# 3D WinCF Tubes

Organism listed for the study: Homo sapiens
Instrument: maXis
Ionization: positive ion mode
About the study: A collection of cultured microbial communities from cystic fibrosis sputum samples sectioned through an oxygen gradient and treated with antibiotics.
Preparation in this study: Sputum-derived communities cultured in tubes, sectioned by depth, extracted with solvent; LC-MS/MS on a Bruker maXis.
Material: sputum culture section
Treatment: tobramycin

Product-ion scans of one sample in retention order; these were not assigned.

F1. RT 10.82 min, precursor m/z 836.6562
strong (>30%): 184.0722 357.0685 780.5587 836.6549
medium (5-30%): 322.2808 355.0770 356.0730 416.0437 709.1497 833.5855

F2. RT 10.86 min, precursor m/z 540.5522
strong (>30%): 282.2799 538.5300 540.5484
medium (5-30%): 107.0831 264.2691 281.2983 283.2833 302.3129 318.1764 538.2812

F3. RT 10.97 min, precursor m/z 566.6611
strong (>30%): 264.3160 282.3298 310.3660
medium (5-30%): 128.9022 252.3152 265.3211 299.3605 311.3731 327.3946 566.6642

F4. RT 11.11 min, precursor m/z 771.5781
strong (>30%): 184.0721 341.3097 627.5358 628.5358 771.5772
medium (5-30%): 164.0073 439.3748 515.3412 629.5379 645.5474

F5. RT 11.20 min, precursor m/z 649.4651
strong (>30%): 264.2669 647.4534 649.4646
medium (5-30%): 213.0765 252.2745 262.2514 423.2068 535.3251 598.5926 647.6229

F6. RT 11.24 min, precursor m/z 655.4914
strong (>30%): 655.4896
medium (5-30%): 164.0868 166.0970 193.0857 225.2147 243.9756 341.3042 373.2553 588.5283 651.6263

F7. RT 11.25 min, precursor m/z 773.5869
strong (>30%): 184.0732 771.5687 771.6011 773.5870
medium (5-30%): 97.0814 333.2059 516.3325 628.5375 645.3868 770.5563

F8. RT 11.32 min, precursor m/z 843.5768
strong (>30%): 222.9797 277.2037 292.3211 420.7606 666.6512 824.5642 840.5345 840.6431 841.6249 843.5779

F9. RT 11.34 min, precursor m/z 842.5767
strong (>30%): 842.5753
medium (5-30%): 102.0880 118.0924 267.1227 315.1404 346.1650 346.1936 586.3284 839.6269 840.6617

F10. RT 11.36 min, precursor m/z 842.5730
strong (>30%): 842.5724
medium (5-30%): 132.1022 184.0676 346.1593 615.4858 667.6484 781.5444 783.5618 838.6640 840.5101

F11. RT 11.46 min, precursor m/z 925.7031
strong (>30%): 923.6865 925.7101
medium (5-30%): 132.0989 204.1305 293.2114 459.3568 669.6680 760.4930 777.2172 922.0045

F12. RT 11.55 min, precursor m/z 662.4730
strong (>30%): 225.0768 247.2509 264.2700 283.2646 454.0620 465.3307 659.4640 659.5104 660.6418 662.4692

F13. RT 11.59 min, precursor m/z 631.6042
strong (>30%): 631.6016
medium (5-30%): 111.1350 126.1050 252.3150 268.1562 313.3221 374.3412 377.3436 524.4063 566.6577

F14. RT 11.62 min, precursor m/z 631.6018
strong (>30%): 631.6024
medium (5-30%): 208.2407 212.1114 270.2858 313.3287 328.6684 375.3212 575.6139 629.5858 629.6699

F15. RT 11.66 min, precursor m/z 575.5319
strong (>30%): 575.5317
medium (5-30%): 86.1091 132.1252 133.1074 351.2339 353.2500 461.3558 463.3848 464.3895 572.6500

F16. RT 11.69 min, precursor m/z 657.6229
strong (>30%): 657.6240
medium (5-30%): 81.0831 208.1086 228.1188 245.2665 317.2644 422.4881 588.6366 638.7698 654.8019

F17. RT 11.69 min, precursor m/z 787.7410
strong (>30%): 184.1045 787.7446
medium (5-30%): 147.0078 164.0361 185.1115 522.5448 649.6255 747.6330 785.7216 785.7803

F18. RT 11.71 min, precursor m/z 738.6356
strong (>30%): 120.9845 164.0359 184.1006 467.4447 575.6147 576.6135 597.5887 695.5906 696.5864 738.6325

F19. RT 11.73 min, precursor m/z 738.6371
strong (>30%): 164.0349 597.5907 695.5846 738.6413
medium (5-30%): 184.1078 549.5775 575.6057 598.5958 599.6006 696.5964

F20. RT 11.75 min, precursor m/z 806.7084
strong (>30%): 147.0043 184.1024 625.6338 806.7151
medium (5-30%): 86.1096 577.6290 624.6252 758.7092 802.7784 803.7443

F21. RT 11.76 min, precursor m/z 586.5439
strong (>30%): 474.3985 475.4056 530.4708
medium (5-30%): 200.9169 362.2515 418.3253 419.3340 531.4771 583.6992 586.5460

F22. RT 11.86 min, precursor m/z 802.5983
strong (>30%): 184.0706 799.5981 800.6057 802.5922
medium (5-30%): 121.0994 209.1176 226.1170 276.1958 611.4703 798.5847

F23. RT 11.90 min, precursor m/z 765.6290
strong (>30%): 164.0061 184.0750 341.3055 465.3587 467.3758 491.3643 493.3948 623.4955 627.5293 628.5361

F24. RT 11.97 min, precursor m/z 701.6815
strong (>30%): 184.1389 645.5956 646.5980
medium (5-30%): 109.1392 150.9515 175.1950 185.1389 293.8215 377.3496 699.8859

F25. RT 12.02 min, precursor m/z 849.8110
strong (>30%): 87.0571 207.2556 208.0377 298.2600 469.4095 597.5923 661.7820 721.6146 780.7023 782.7046

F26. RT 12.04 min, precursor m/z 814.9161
strong (>30%): 184.1380 810.8843 811.8895 812.8958 814.9187
medium (5-30%): 69.0465 274.2303 585.6270 759.8445 812.8355

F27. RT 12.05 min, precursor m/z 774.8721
strong (>30%): 184.1389 772.8602 774.8704
medium (5-30%): 104.1423 123.1603 249.1689 333.3263 503.5048 661.8598 771.8625

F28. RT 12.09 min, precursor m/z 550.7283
strong (>30%): 550.7343
medium (5-30%): 105.0854 162.0856 208.1502 235.1367 253.2771 260.1349 264.3241 310.3710 533.6453

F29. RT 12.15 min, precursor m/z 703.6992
strong (>30%): 184.1067
medium (5-30%): 86.1049 170.9271 185.1071 219.2269 467.4605 633.6124 645.4990 700.6705 701.6609

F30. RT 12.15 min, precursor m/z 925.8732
strong (>30%): 922.8375 923.8511 925.8693
medium (5-30%): 119.1033 125.1092 300.1239 328.2839 760.7309 921.8442 922.1670

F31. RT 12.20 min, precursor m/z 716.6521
strong (>30%): 575.6035 576.6047
medium (5-30%): 95.0986 163.9610 184.1074 263.2873 306.3360 321.2906 577.6172 645.6467

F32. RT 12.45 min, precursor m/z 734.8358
strong (>30%): 184.1383 597.7048
medium (5-30%): 87.0757 121.0084 164.0666 255.2912 391.3946 575.7109 619.7459 695.7106

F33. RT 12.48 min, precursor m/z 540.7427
strong (>30%): 93.1006 252.2092 260.8355 476.4209 540.7418
medium (5-30%): 139.1230 244.1472 314.2489 448.9464 537.8124

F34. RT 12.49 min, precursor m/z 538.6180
strong (>30%): 264.3165
medium (5-30%): 148.1073 176.0993 203.2031 238.2990 252.3130 265.3178 266.3206 282.3304 299.3567

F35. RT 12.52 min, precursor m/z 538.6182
strong (>30%): 264.3159
medium (5-30%): 145.1777 252.3148 253.3171 265.3219 282.3309 283.3366 520.6043 536.7162
weak (<5%): 256.3104

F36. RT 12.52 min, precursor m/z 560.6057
strong (>30%): 560.6032
medium (5-30%): 231.0301 270.1534 285.0445 313.3305 356.3701 457.3771 546.7025 557.6922 558.6608

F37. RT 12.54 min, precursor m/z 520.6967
strong (>30%): 100.9549 101.9985 210.1916 211.1729 221.1905 287.2816 481.1941 517.5223 517.5676 517.7169

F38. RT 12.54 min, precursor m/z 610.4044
strong (>30%): 239.1796 285.1125 299.1683 355.1996 356.1982 419.1458
medium (5-30%): 221.1640 267.0935 357.1925 415.1855

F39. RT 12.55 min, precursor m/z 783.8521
strong (>30%): 147.0333 184.1393 723.7534 780.8249 783.8492
medium (5-30%): 227.2085 297.2072 483.5373 505.5240 599.7235

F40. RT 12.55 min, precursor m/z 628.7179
strong (>30%): 560.7047 561.7095
medium (5-30%): 130.1363 165.1921 190.2346 205.1774 401.3736 560.7623 563.7162 623.3396

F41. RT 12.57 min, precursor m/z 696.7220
strong (>30%): 560.6978 561.7043 694.8737
medium (5-30%): 225.2736 285.1372 296.3376 543.7557 562.7098 577.7204 616.8204

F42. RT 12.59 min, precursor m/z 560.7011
strong (>30%): 560.7011
medium (5-30%): 558.7527
weak (<5%): 88.1043 189.1929 243.3049 310.3615 441.0428 501.5651 557.7856 558.8002

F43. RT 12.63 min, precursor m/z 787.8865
strong (>30%): 184.1396 785.8685 787.8871
medium (5-30%): 164.0651 185.1455 233.1670 279.1841 280.1878 297.2017 783.8541

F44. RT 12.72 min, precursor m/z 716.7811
strong (>30%): 575.7076 576.7168 577.7256
medium (5-30%): 93.1026 95.1150 125.1406 203.2564 263.3306 404.4459 427.9325

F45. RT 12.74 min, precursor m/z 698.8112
strong (>30%): 181.1132 253.1640 560.7043 695.8823
medium (5-30%): 147.1708 184.1395 207.1378 235.1471 254.1669 561.7096

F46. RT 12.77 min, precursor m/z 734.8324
strong (>30%): 184.1377
medium (5-30%): 121.0143 177.1719 185.1426 186.0618 575.7073 597.6966 695.7186 731.8393 732.8510

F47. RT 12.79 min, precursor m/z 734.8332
strong (>30%): 184.1386
medium (5-30%): 164.0656 185.1404 465.5509 575.7051 576.7118 597.6984 695.7073 731.8360 734.8262

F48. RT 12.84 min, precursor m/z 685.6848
strong (>30%): 617.7272 685.6850
medium (5-30%): 176.1443 227.0303 318.3264 560.6962 618.7443 619.7560 682.8314 683.8499

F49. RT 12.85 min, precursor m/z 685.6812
strong (>30%): 685.6816
medium (5-30%): 89.0910 122.1559 258.1356 268.3188 553.5240 609.6229 617.7308 618.7354 682.8394

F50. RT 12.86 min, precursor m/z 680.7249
strong (>30%): 383.4709 495.4495 551.5255 552.5313 607.6111 608.6071 663.6891
medium (5-30%): 496.4539 553.5199 609.6099

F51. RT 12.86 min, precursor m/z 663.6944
strong (>30%): 95.1155 283.2784 495.4369 551.5316 607.6125 628.8398 660.7583 660.8316 661.7750 661.8695

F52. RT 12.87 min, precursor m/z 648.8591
strong (>30%): 219.7495 283.2716 390.4349 407.3060 461.6607 462.5203 630.8450 646.6921 646.7888 646.8671

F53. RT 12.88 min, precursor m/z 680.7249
strong (>30%): 495.4447 496.4479 551.5285 552.5233 607.6102 608.6131 663.6920 664.6977
medium (5-30%): 383.4680 609.6213

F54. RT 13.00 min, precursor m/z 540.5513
strong (>30%): 264.2690 283.2827 540.5494
medium (5-30%): 53.0347 109.1026 124.0842 190.0187 254.9937 265.2739 520.5189

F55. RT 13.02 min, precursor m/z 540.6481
strong (>30%): 264.3161 540.6495
medium (5-30%): 82.0748 151.1252 265.3177 282.3318 283.3337 322.9537 362.2257 521.9843

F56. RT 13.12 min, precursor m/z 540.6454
strong (>30%): 264.3138 282.3258 540.6440
medium (5-30%): 149.0421 169.0216 256.3108 263.2109 265.3149 290.1946 505.9106

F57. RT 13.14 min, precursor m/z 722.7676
strong (>30%): 147.0334 184.1388 542.6833 577.7241 578.7262 666.7183 685.6805
medium (5-30%): 667.7253 686.6740 719.8118
